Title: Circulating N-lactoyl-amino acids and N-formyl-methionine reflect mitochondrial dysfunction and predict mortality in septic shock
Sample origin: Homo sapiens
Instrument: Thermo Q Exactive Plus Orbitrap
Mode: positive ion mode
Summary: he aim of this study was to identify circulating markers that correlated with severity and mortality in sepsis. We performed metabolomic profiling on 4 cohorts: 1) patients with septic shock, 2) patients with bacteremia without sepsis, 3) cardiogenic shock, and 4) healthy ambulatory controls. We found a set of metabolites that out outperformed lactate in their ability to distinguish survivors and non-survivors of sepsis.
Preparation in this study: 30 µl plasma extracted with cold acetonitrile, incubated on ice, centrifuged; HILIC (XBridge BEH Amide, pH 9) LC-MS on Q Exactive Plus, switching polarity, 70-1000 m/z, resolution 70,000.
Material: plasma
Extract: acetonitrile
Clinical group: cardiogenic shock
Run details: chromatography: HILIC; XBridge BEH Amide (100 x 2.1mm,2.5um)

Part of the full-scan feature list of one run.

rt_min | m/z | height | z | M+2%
5.52 | 474.802 | 2.8e5 | - | -
5.52 | 132.066 | 2.4e5 | - | -
5.52 | 236.903 | 2.3e5 | - | -
5.52 | 308.849 | 2.1e5 | - | -
5.52 | 220.941 | 1.9e5 | - | -
5.52 | 633.787 | 1.8e5 | - | -
5.52 | 561.870 | 1.6e5 | - | -
5.52 | 609.717 | 1.5e5 | - | -
5.52 | 619.766 | 1.4e5 | - | -
5.52 | 315.879 | 1.3e5 | - | -
5.52 | 180.966 | 1.1e5 | - | -
5.52 | 123.928 | 7.7e4 | - | -
5.54 | 404.866 | 8.1e5 | - | -
5.54 | 687.888 | 7.9e5 | - | -
5.54 | 401.856 | 6.6e5 | - | -
5.54 | 589.911 | 6.4e5 | - | -
5.54 | 756.837 | 6.1e5 | - | -
5.54 | 292.970 | 5.9e5 | - | -
5.54 | 77.927 | 5.9e5 | - | -
5.54 | 396.967 | 5.8e5 | - | -
5.54 | 298.990 | 5.7e5 | - | -
5.54 | 224.943 | 5.6e5 | - | -
5.54 | 390.947 | 5.3e5 | - | -
5.54 | 491.934 | 5.1e5 | - | -
5.54 | 121.923 | 4.6e5 | - | -
5.54 | 221.933 | 4.2e5 | - | -
5.54 | 502.842 | 3.8e5 | - | -
5.54 | 324.918 | 3.7e5 | - | -
5.54 | 109.917 | 3.6e5 | - | -
5.54 | 796.774 | 3.6e5 | - | -
5.54 | 698.797 | 3.5e5 | - | -
5.54 | 138.933 | 3.5e5 | - | -
5.54 | 406.864 | 3.5e5 | - | -
5.54 | 499.833 | 3.4e5 | - | -
5.54 | 592.921 | 3.3e5 | - | -
5.54 | 368.927 | 3.3e5 | - | -
5.54 | 758.838 | 3.3e5 | - | -
5.54 | 306.889 | 3.2e5 | - | -
5.54 | 684.878 | 3.2e5 | - | -
5.54 | 321.908 | 3.1e5 | - | -
5.54 | 755.828 | 3.1e5 | - | -
5.54 | 84.911 | 3.1e5 | - | -
5.54 | 894.750 | 3.1e5 | - | -
5.54 | 366.911 | 2.7e5 | - | -
5.54 | 494.944 | 2.7e5 | - | -
5.54 | 597.809 | 2.6e5 | - | -
5.54 | 591.909 | 2.6e5 | - | -
5.54 | 363.900 | 2.6e5 | - | -
5.54 | 365.916 | 2.6e5 | - | -
5.54 | 851.805 | 2.4e5 | - | -
5.54 | 303.879 | 2.3e5 | - | -
5.54 | 236.905 | 2.3e5 | - | -
5.54 | 600.819 | 2.3e5 | - | -
5.54 | 562.863 | 2.3e5 | - | -
5.54 | 518.874 | 2.2e5 | - | -
5.54 | 515.864 | 2.1e5 | - | -
5.54 | 432.851 | 2.1e5 | - | -
5.54 | 140.942 | 2.1e5 | - | -
5.54 | 891.740 | 2.1e5 | - | -
5.54 | 559.853 | 2.0e5 | - | -
5.54 | 700.796 | 2.0e5 | - | -
5.54 | 464.888 | 2.0e5 | - | -
5.54 | 79.990 | 1.9e5 | - | -
5.54 | 612.809 | 1.9e5 | - | -
5.54 | 853.802 | 1.7e5 | - | -
5.54 | 172.973 | 1.6e5 | - | -
5.54 | 234.895 | 1.5e5 | - | -
5.54 | 731.766 | 1.5e5 | - | -
5.54 | 180.878 | 1.4e5 | - | -
5.54 | 290.867 | 1.2e5 | - | -
5.54 | 528.771 | 1.2e5 | - | -
5.54 | 850.706 | 1.2e5 | - | -
5.54 | 358.813 | 9.6e4 | - | -
5.55 | 294.880 | 3.9e5 | - | -
5.55 | 136.887 | 3.8e5 | - | -
5.55 | 662.859 | 3.0e5 | - | -
5.55 | 136.923 | 2.9e5 | - | -
5.55 | 564.881 | 2.6e5 | - | -
5.55 | 854.814 | 2.5e5 | - | -
5.55 | 856.814 | 2.2e5 | - | -
5.55 | 390.858 | 2.0e5 | - | -
5.55 | 708.695 | 2.0e5 | - | -
5.55 | 86.909 | 1.4e5 | - | -
5.55 | 234.797 | 1.4e5 | - | -
5.55 | 504.841 | 1.3e5 | - | -
5.55 | 504.822 | 1.0e5 | - | -
5.55 | 599.808 | 1.0e5 | - | -
5.55 | 332.692 | 9.3e4 | - | -
5.55 | 650.785 | 7.7e4 | - | -
5.57 | 246.004 | 6.9e5 | - | -
5.57 | 305.965 | 5.8e5 | - | -
5.57 | 276.850 | 5.7e5 | - | -
5.57 | 308.984 | 4.9e5 | - | -
5.57 | 336.872 | 3.9e5 | - | -
5.57 | 343.981 | 3.2e5 | - | -
5.57 | 209.987 | 3.0e5 | - | -
5.57 | 213.005 | 2.8e5 | - | -
5.57 | 632.781 | 2.5e5 | - | -
5.57 | 293.885 | 1.5e5 | - | -
5.57 | 140.918 | 1.4e5 | - | -
5.57 | 722.725 | 1.4e5 | - | -
5.57 | 136.916 | 1.3e5 | - | -
5.57 | 531.830 | 1.3e5 | - | -
5.57 | 632.802 | 1.2e5 | - | -
5.59 | 586.812 | 4.1e5 | - | -
5.59 | 670.735 | 3.0e5 | - | -
5.59 | 96.934 | 8.9e4 | - | -
5.61 | 630.781 | 5.5e5 | - | -
5.61 | 706.694 | 3.1e5 | 1 | -
5.61 | 136.995 | 2.4e5 | - | -
5.61 | 610.717 | 2.3e5 | - | -
5.61 | 375.830 | 1.8e5 | - | -
5.61 | 626.748 | 1.4e5 | - | -
5.61 | 756.680 | 1.4e5 | - | -
5.61 | 854.657 | 1.3e5 | - | -
5.61 | 571.784 | 1.1e5 | - | -
5.63 | 428.795 | 4.5e5 | - | -
5.63 | 668.736 | 4.4e5 | - | -
5.63 | 176.882 | 4.3e5 | - | -
5.63 | 766.713 | 3.8e5 | - | -
5.63 | 116.030 | 2.8e5 | - | -
5.63 | 532.806 | 2.7e5 | - | -
5.63 | 768.714 | 2.6e5 | - | -
5.63 | 526.772 | 2.3e5 | - | -
5.63 | 336.852 | 1.8e5 | - | -
5.63 | 574.740 | 1.4e5 | - | -
5.63 | 659.698 | 1.3e5 | - | -
5.63 | 136.924 | 9.1e4 | - | -
5.63 | 330.082 | 8.9e4 | - | -
5.65 | 493.999 | 7.7e5 | - | -
5.65 | 472.785 | 7.7e5 | - | -
5.65 | 138.919 | 7.2e5 | - | -
5.65 | 102.055 | 6.9e5 | - | -
5.65 | 407.076 | 5.3e5 | - | -
5.65 | 332.817 | 5.3e5 | - | -
5.65 | 412.764 | 5.2e5 | - | -
5.65 | 210.122 | 5.0e5 | - | -
5.65 | 276.928 | 4.9e5 | - | -
5.65 | 570.761 | 4.2e5 | - | -
5.65 | 608.718 | 4.1e5 | - | -
5.65 | 601.032 | 3.8e5 | - | -
5.65 | 591.976 | 3.2e5 | - | -
5.65 | 391.931 | 2.9e5 | - | -
5.65 | 345.058 | 2.7e5 | - | -
5.65 | 376.806 | 2.6e5 | - | -
5.65 | 632.760 | 2.4e5 | - | -
5.65 | 495.997 | 2.4e5 | - | -
5.65 | 430.794 | 2.4e5 | - | -
5.65 | 98.926 | 2.3e5 | - | -
5.65 | 572.760 | 2.2e5 | - | -
5.65 | 176.887 | 1.8e5 | - | -
5.65 | 510.741 | 1.8e5 | - | -
5.65 | 572.741 | 1.7e5 | - | -
5.65 | 670.715 | 1.6e5 | - | -
5.65 | 336.001 | 1.6e5 | - | -
5.65 | 634.761 | 1.5e5 | - | -
5.65 | 672.717 | 1.4e5 | - | -
5.65 | 476.763 | 1.3e5 | - | -
5.65 | 490.944 | 1.2e5 | - | -
5.65 | 534.785 | 1.1e5 | - | -
5.65 | 295.952 | 1.0e5 | - | -
5.65 | 199.084 | 7.0e4 | - | -
5.65 | 144.066 | 6.7e4 | - | -
5.67 | 165.131 | 8.5e5 | - | -
5.67 | 459.150 | 7.9e5 | - | -
5.67 | 293.954 | 5.2e5 | - | -
5.67 | 170.163 | 4.9e5 | - | -
5.67 | 233.933 | 3.8e5 | - | -
5.67 | 566.184 | 3.1e5 | - | -
5.67 | 201.066 | 3.1e5 | - | -
5.67 | 474.764 | 2.6e5 | - | -
5.67 | 234.840 | 2.4e5 | - | -
5.67 | 414.762 | 2.1e5 | - | -
5.67 | 172.166 | 2.0e5 | - | -
5.67 | 470.204 | 2.0e5 | - | -
5.67 | 331.910 | 1.9e5 | - | -
5.67 | 260.896 | 1.7e5 | - | -
5.67 | 492.923 | 1.6e5 | - | -
5.67 | 366.138 | 1.5e5 | - | -
5.67 | 205.086 | 1.5e5 | - | -
5.67 | 634.740 | 1.4e5 | - | -
5.67 | 512.739 | 1.2e5 | - | -
5.67 | 176.797 | 1.2e5 | - | -
5.67 | 372.752 | 9.2e4 | - | -
5.67 | 476.781 | 8.7e4 | - | -
5.67 | 125.071 | 7.2e4 | - | -
5.69 | 232.842 | 8.2e5 | - | -
5.69 | 276.832 | 6.4e5 | - | -
5.69 | 376.788 | 5.2e5 | - | -
5.69 | 74.060 | 4.9e5 | - | -
5.69 | 316.785 | 3.5e5 | - | -
5.69 | 332.274 | 2.3e5 | - | -
5.69 | 278.830 | 2.1e5 | - | -
5.69 | 370.754 | 1.7e5 | - | -
5.69 | 222.940 | 1.7e5 | - | -
5.69 | 476.744 | 1.6e5 | - | -
5.69 | 338.832 | 1.6e5 | - | -
5.69 | 341.330 | 1.4e5 | - | -
5.69 | 768.691 | 1.3e5 | - | -
5.69 | 672.695 | 1.1e5 | - | -
